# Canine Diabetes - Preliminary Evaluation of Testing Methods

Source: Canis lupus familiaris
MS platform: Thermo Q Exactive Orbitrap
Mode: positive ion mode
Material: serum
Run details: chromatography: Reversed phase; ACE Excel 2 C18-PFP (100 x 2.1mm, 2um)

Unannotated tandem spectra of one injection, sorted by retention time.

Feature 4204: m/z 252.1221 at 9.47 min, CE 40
m/z:121.7805 ab:72; m/z:143.4378 ab:81; m/z:168.6388 ab:100; m/z:246.4682 ab:78

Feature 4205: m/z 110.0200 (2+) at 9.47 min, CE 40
m/z:72.9370 ab:5; m/z:77.9988 ab:3; m/z:86.5057 ab:5; m/z:87.0040 ab:100; m/z:87.5056 ab:4; m/z:96.0095 ab:27; m/z:97.0096 ab:4; m/z:98.5121 ab:6; m/z:113.9634 ab:29; m/z:131.9740 ab:16

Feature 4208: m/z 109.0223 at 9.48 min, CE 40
m/z:72.9371 ab:5; m/z:77.9985 ab:4; m/z:86.0065 ab:11; m/z:87.0040 ab:100; m/z:95.0117 ab:3; m/z:96.0095 ab:24

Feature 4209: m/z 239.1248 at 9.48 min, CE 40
m/z:67.4855 ab:96; m/z:76.9994 ab:83; m/z:85.4296 ab:84; m/z:146.6005 ab:100; m/z:159.0831 ab:89

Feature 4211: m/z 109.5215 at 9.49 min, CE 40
m/z:72.9371 ab:6; m/z:77.9987 ab:3; m/z:86.0065 ab:5; m/z:87.0040 ab:100; m/z:96.0094 ab:28

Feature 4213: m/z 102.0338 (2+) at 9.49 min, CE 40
m/z:56.9651 ab:100; m/z:58.5048 ab:8; m/z:60.0447 ab:23; m/z:61.0398 ab:9; m/z:67.5101 ab:50; m/z:76.5151 ab:48; m/z:79.0178 ab:20; m/z:85.5206 ab:9; m/z:88.0232 ab:44

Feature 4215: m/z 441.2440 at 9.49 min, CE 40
m/z:66.0229 ab:11; m/z:71.9495 ab:9; m/z:182.0730 ab:14; m/z:441.2482 ab:100

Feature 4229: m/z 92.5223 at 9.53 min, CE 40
m/z:60.9580 ab:100; m/z:84.8580 ab:60

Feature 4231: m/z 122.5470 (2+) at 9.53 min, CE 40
m/z:56.9651 ab:81; m/z:58.5048 ab:10; m/z:67.5100 ab:38; m/z:70.0125 ab:6; m/z:76.5151 ab:39; m/z:79.0177 ab:74; m/z:79.5198 ab:3; m/z:85.5204 ab:5; m/z:88.0231 ab:100; m/z:88.5250 ab:5; m/z:90.5259 ab:4; m/z:97.0285 ab:8; m/z:99.5309 ab:4

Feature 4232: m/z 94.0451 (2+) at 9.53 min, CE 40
m/z:59.5213 ab:18; m/z:62.0240 ab:4; m/z:68.5265 ab:13; m/z:71.0291 ab:100; m/z:71.5298 ab:12; m/z:72.0280 ab:9; m/z:80.0343 ab:44; m/z:80.5350 ab:7; m/z:81.0331 ab:3; m/z:82.5371 ab:8; m/z:100.0243 ab:4

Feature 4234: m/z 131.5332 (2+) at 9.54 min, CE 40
m/z:56.9651 ab:18; m/z:60.0448 ab:9; m/z:67.5099 ab:4; m/z:72.9372 ab:4; m/z:76.5151 ab:37; m/z:77.0127 ab:10; m/z:85.5206 ab:34; m/z:86.0179 ab:9; m/z:87.0040 ab:75; m/z:87.5057 ab:7; m/z:88.0043 ab:58; m/z:88.0231 ab:21; m/z:88.5207 ab:6; m/z:89.0020 ab:13; m/z:96.0095 ab:18; m/z:97.0096 ab:100; m/z:97.0284 ab:17; m/z:97.5114 ab:5; m/z:97.5263 ab:4; m/z:98.0072 ab:29; m/z:98.5122 ab:8; m/z:99.5121 ab:20; m/z:99.5309 ab:3; m/z:100.5100 ab:5; m/z:106.0146 ab:17; m/z:108.5174 ab:10; m/z:113.9634 ab:12; m/z:115.9639 ab:18; m/z:116.9719 ab:7; m/z:117.9594 ab:4; m/z:133.9744 ab:19; m/z:135.9698 ab:4

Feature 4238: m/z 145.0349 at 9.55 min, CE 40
m/z:60.9580 ab:3; m/z:62.9294 ab:47; m/z:78.9971 ab:3; m/z:84.9598 ab:19; m/z:90.0199 ab:7; m/z:97.0076 ab:34; m/z:121.9660 ab:63; m/z:122.0191 ab:100; m/z:145.0357 ab:3

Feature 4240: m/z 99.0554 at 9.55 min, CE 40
m/z:56.9651 ab:100; m/z:64.2999 ab:28; m/z:76.5153 ab:40; m/z:80.7880 ab:23; m/z:94.0248 ab:22

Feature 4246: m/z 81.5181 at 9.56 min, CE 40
m/z:51.3194 ab:11; m/z:54.0343 ab:24; m/z:56.6610 ab:11; m/z:56.9651 ab:100; m/z:58.5052 ab:11; m/z:67.5100 ab:70; m/z:68.8083 ab:11; m/z:76.5151 ab:57

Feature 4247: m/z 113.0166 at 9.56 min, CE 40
m/z:50.9251 ab:7; m/z:59.9304 ab:6; m/z:67.0540 ab:7; m/z:72.9370 ab:10; m/z:89.0021 ab:34; m/z:90.0008 ab:11; m/z:90.9477 ab:9; m/z:90.9956 ab:10; m/z:92.1196 ab:7; m/z:98.0073 ab:100; m/z:99.0057 ab:34; m/z:103.8577 ab:6; m/z:107.0124 ab:10

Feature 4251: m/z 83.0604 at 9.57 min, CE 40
m/z:56.0499 ab:62; m/z:83.0605 ab:100

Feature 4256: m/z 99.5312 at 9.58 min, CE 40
m/z:56.9650 ab:100; m/z:86.9129 ab:61

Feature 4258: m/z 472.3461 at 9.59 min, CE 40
m/z:56.7262 ab:34; m/z:59.0492 ab:100; m/z:66.0409 ab:40; m/z:71.2490 ab:36; m/z:102.0369 ab:37; m/z:270.4324 ab:43

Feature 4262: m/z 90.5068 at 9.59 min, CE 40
m/z:56.9650 ab:100; m/z:67.5100 ab:36; m/z:71.5701 ab:6; m/z:76.5151 ab:71; m/z:88.0235 ab:8

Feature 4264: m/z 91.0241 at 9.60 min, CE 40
m/z:56.9652 ab:100; m/z:67.5098 ab:18; m/z:76.5150 ab:63; m/z:85.5207 ab:11

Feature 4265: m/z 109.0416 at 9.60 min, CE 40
m/z:72.9371 ab:5; m/z:77.9987 ab:4; m/z:86.0065 ab:16; m/z:87.0041 ab:100; m/z:96.0094 ab:26

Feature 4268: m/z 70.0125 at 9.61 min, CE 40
m/z:62.0758 ab:100; m/z:65.9642 ab:93

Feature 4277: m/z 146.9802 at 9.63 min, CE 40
m/z:56.9651 ab:9; m/z:64.9275 ab:74; m/z:97.0078 ab:6; m/z:122.0191 ab:6; m/z:123.9642 ab:100; m/z:124.0150 ab:54; m/z:142.0257 ab:10

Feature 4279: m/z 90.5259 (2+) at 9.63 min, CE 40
m/z:56.9652 ab:100; m/z:61.9400 ab:10; m/z:67.5102 ab:21; m/z:76.5151 ab:56; m/z:78.8429 ab:12; m/z:79.0186 ab:16; m/z:88.0232 ab:16; m/z:92.6451 ab:12; m/z:157.5789 ab:13

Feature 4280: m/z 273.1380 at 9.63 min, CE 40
m/z:92.0749 ab:12; m/z:155.0553 ab:15; m/z:157.0716 ab:12; m/z:160.0766 ab:24; m/z:273.1375 ab:100

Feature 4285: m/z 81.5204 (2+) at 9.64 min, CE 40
m/z:53.2109 ab:17; m/z:56.9650 ab:100; m/z:62.6097 ab:18; m/z:76.5151 ab:37; m/z:105.6166 ab:18

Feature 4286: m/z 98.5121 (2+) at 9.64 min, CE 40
m/z:52.9020 ab:15; m/z:56.9651 ab:77; m/z:57.0451 ab:97; m/z:57.0702 ab:16; m/z:58.3189 ab:15; m/z:64.9903 ab:15; m/z:71.0494 ab:18; m/z:72.0443 ab:16; m/z:73.8237 ab:14; m/z:76.5151 ab:20; m/z:87.0039 ab:100; m/z:109.6500 ab:15; m/z:113.9638 ab:34; m/z:124.4599 ab:15; m/z:131.9742 ab:18; m/z:142.6644 ab:16

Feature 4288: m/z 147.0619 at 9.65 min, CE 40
m/z:56.9652 ab:6; m/z:64.9276 ab:95; m/z:92.8882 ab:4; m/z:97.0078 ab:6; m/z:123.9642 ab:100; m/z:124.0148 ab:77; m/z:142.0251 ab:13

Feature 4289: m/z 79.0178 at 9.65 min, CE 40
m/z:52.0186 ab:22; m/z:56.9651 ab:36; m/z:60.0448 ab:100; m/z:76.5151 ab:19

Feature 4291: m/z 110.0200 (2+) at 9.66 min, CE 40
m/z:72.9372 ab:4; m/z:77.9986 ab:4; m/z:86.5058 ab:4; m/z:87.0040 ab:100; m/z:87.5061 ab:5; m/z:90.9474 ab:4; m/z:96.0095 ab:29; m/z:97.0096 ab:5; m/z:98.5122 ab:6; m/z:113.9634 ab:31; m/z:131.9740 ab:21
